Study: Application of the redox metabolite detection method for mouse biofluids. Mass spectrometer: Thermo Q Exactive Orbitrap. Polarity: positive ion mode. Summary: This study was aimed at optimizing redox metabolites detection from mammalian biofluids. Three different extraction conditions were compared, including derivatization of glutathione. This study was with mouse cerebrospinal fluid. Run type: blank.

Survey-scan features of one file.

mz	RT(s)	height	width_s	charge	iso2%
128.953	906	1.0e6	15	-	-
139.018	907	1.3e5	12	-	-
125.038	907	4.1e4	17	-	-
170.117	907	2.4e4	94	-	-
139.123	909	2.3e5	51	-	-
545.460	909	2.4e4	113	-	-
318.900	916	2.4e4	53	-	-
139.123	921	2.8e5	6	-	-
139.018	921	1.2e5	14	-	-
113.107	921	1.2e5	56	-	-
125.037	925	2.8e4	17	-	-
98.984	930	3.4e4	11	-	-
139.123	934	2.6e5	18	-	-
278.268	936	2.5e4	161	-	-
128.953	940	9.2e5	11	-	-
139.018	942	1.1e5	9	-	-
137.025	942	2.6e4	127	-	-
98.984	943	3.8e4	21	-	-
125.038	943	3.2e4	53	-	-
154.086	951	2.5e4	253	-	-
128.953	954	8.8e5	26	-	-
240.142	960	2.5e4	44	-	-
114.091	963	5.6e5	365	-	-
139.123	966	3.0e5	15	-	-
98.984	966	3.8e4	23	-	-
116.016	973	2.4e4	112	-	-
167.081	975	2.4e4	151	-	-
128.953	981	8.4e5	11	1	-
139.123	984	2.8e5	14	-	-
139.018	987	1.1e5	12	-	-
128.953	992	8.4e5	20	-	-
416.373	995	2.9e4	275	-	-
139.018	1001	1.3e5	42	-	-
212.164	1001	2.6e4	12	-	-
98.984	1004	3.3e4	17	-	-
139.123	1007	2.8e5	18	-	-
128.953	1011	7.9e5	14	-	-
280.983	1014	6.2e4	184	-	-
275.978	1017	2.6e4	140	-	-
452.880	1019	4.1e4	207	-	-
375.902	1020	3.6e4	190	-	-
125.038	1020	2.6e4	29	-	-
352.921	1022	5.4e4	161	-	-
128.953	1025	7.6e5	14	-	-
375.937	1025	8.0e4	240	-	-
148.060	1025	2.4e4	104	-	-
98.984	1028	3.9e4	21	-	-
418.892	1031	3.2e4	201	-	-
241.154	1031	2.6e4	221	-	-
311.944	1038	6.6e4	207	-	-
438.840	1038	3.8e4	229	-	-
413.883	1038	2.7e4	84	-	-
125.038	1038	2.5e4	41	-	-
256.983	1043	5.4e4	160	-	-
370.981	1043	2.4e4	101	-	-
169.133	1044	2.8e4	36	-	-
74.096	1046	1.5e6	95	-	-
139.123	1046	3.4e5	62	-	-
139.018	1047	8.8e4	6	-	-
453.902	1052	3.1e4	106	-	-
179.990	1058	3.3e4	155	-	-
139.018	1059	1.1e5	12	-	-
139.018	1064	9.0e4	12	-	-
181.939	1064	4.6e4	42	-	-
376.899	1067	2.8e4	237	-	-
259.916	1069	2.6e4	20	-	-
375.925	1070	2.9e4	190	-	-
274.994	1075	1.3e5	190	-	-
128.953	1076	7.0e5	20	-	-
157.086	1078	3.1e4	187	-	-
277.957	1078	2.7e4	80	-	-
346.981	1079	4.7e4	148	-	-
250.994	1079	3.8e4	139	-	-
125.037	1079	2.8e4	38	-	-
139.123	1082	2.6e5	29	-	-
257.967	1085	9.2e4	201	-	-
476.198	1085	2.6e4	41	-	-
351.937	1087	1.3e5	247	-	-
233.967	1087	1.2e5	199	-	-
312.899	1087	2.9e4	29	-	-
539.163	1087	2.9e4	68	-	-
337.940	1088	2.6e4	59	-	-
98.984	1091	3.8e4	36	-	-
251.978	1093	4.1e4	187	-	-
305.251	1093	2.4e4	103	-	-
116.016	1097	2.4e4	115	-	-
98.984	1099	3.4e4	6	-	-
221.017	1100	4.6e4	172	-	-
335.906	1100	2.6e4	196	-	-
128.953	1103	8.7e5	27	-	-
223.980	1103	2.6e4	87	-	-
154.086	1103	2.5e4	83	-	-
378.900	1106	6.2e4	161	-	-
300.923	1109	4.5e4	170	-	-
210.170	1109	2.4e4	277	-	-
326.146	1114	2.4e4	110	-	-
128.953	1115	1.1e6	12	-	-
180.003	1118	3.2e4	80	-	-
182.024	1118	2.8e4	45	-	-
139.018	1120	9.0e4	12	-	-
359.922	1121	2.4e4	100	-	-
139.018	1126	8.2e4	9	-	-
150.091	1127	2.4e4	36	-	-
74.096	1130	1.4e6	163	-	-
139.123	1130	3.1e5	26	-	-
157.086	1130	2.5e4	27	-	-
113.107	1132	1.5e5	261	-	-
177.127	1142	6.9e5	272	-	-
128.953	1145	1.7e6	30	-	-
139.018	1145	7.9e4	8	-	-
360.863	1145	2.6e4	89	-	-
139.123	1147	2.7e5	38	-	-
297.925	1150	2.9e4	101	-	-
98.984	1155	3.5e4	21	-	-
444.846	1156	2.6e4	128	-	-
128.953	1158	2.3e6	12	-	-
440.837	1159	2.7e4	42	-	-
187.096	1159	2.4e4	68	-	-
266.914	1165	3.1e4	72	-	-
128.953	1170	3.1e6	12	-	-
139.018	1170	6.8e4	35	-	-
546.793	1174	3.7e4	36	-	-
128.953	1177	3.4e6	9	-	-
168.946	1177	3.9e5	57	-	-
340.881	1177	2.0e5	42	-	-
268.893	1177	1.4e5	68	-	-
208.938	1177	8.3e4	41	-	-
318.900	1177	8.1e4	42	-	-
240.930	1177	5.1e4	68	-	-
366.868	1177	4.2e4	59	-	-
550.810	1177	2.9e4	42	-	-
199.133	1177	2.4e4	27	-	-
424.863	1179	5.8e4	33	-	-
296.917	1179	5.1e4	36	-	-
454.842	1179	3.3e4	39	-	-
396.847	1179	2.7e4	57	-	-
168.138	1179	2.4e4	57	-	-
308.885	1180	1.3e5	57	-	-
306.901	1180	4.9e4	41	-	-
358.879	1180	3.0e4	33	-	-
450.851	1180	2.5e4	27	-	-
284.920	1182	6.5e4	48	-	-
388.850	1182	3.9e4	44	-	-
314.902	1182	3.8e4	44	-	-
130.958	1182	2.7e4	54	-	-
380.874	1183	1.3e5	38	-	-
252.928	1183	5.8e4	36	-	-
486.838	1183	5.6e4	36	-	-
116.071	1183	2.6e4	78	-	-
344.887	1183	2.5e4	33	-	-
139.123	1185	2.6e5	18	-	-
226.936	1185	9.4e4	83	-	-
414.849	1185	6.9e4	47	-	-
402.882	1185	5.7e4	36	-	-
98.984	1185	3.1e4	15	-	-
398.872	1185	2.9e4	45	-	-
480.821	1185	2.5e4	33	-	-
464.843	1185	2.5e4	45	-	-
290.884	1186	4.2e4	63	-	-
552.810	1186	4.1e4	33	-	-
356.855	1186	2.9e4	53	-	-
586.784	1186	2.9e4	38	-	-
652.757	1186	2.9e4	39	-	-
157.086	1186	2.7e4	35	-	-
332.900	1186	2.7e4	38	-	-
234.917	1188	6.9e5	48	-	-
180.964	1188	1.6e5	69	-	-
446.845	1188	9.5e4	35	-	-
129.957	1188	4.7e4	57	-	-
206.943	1188	4.6e4	44	-	-
202.933	1188	3.6e4	47	-	-
274.910	1189	4.5e5	44	-	-
286.928	1189	4.6e4	38	-	-
508.846	1189	2.4e4	38	-	-
484.895	1191	7.0e4	45	-	-
292.908	1192	6.3e4	56	-	-
374.856	1194	8.3e4	47	-	-
358.891	1194	4.2e4	38	-	-
384.879	1194	3.7e4	44	-	-
280.911	1194	3.1e4	54	-	-
242.914	1195	9.7e4	65	-	-
322.879	1195	5.5e4	74	-	-
98.984	1195	3.9e4	20	-	-
220.199	1195	2.4e4	14	-	-
139.123	1206	2.9e5	44	-	-
114.091	1207	5.4e5	69	-	-
139.018	1207	6.5e4	12	-	-
98.984	1212	3.7e4	6	-	-
98.984	1218	3.1e4	9	-	-
114.091	1222	5.1e5	12	-	-
139.018	1222	5.6e4	6	-	-
139.018	1230	6.3e4	21	-	-
122.096	1233	3.1e4	133	-	-
98.984	1250	3.6e4	12	-	-
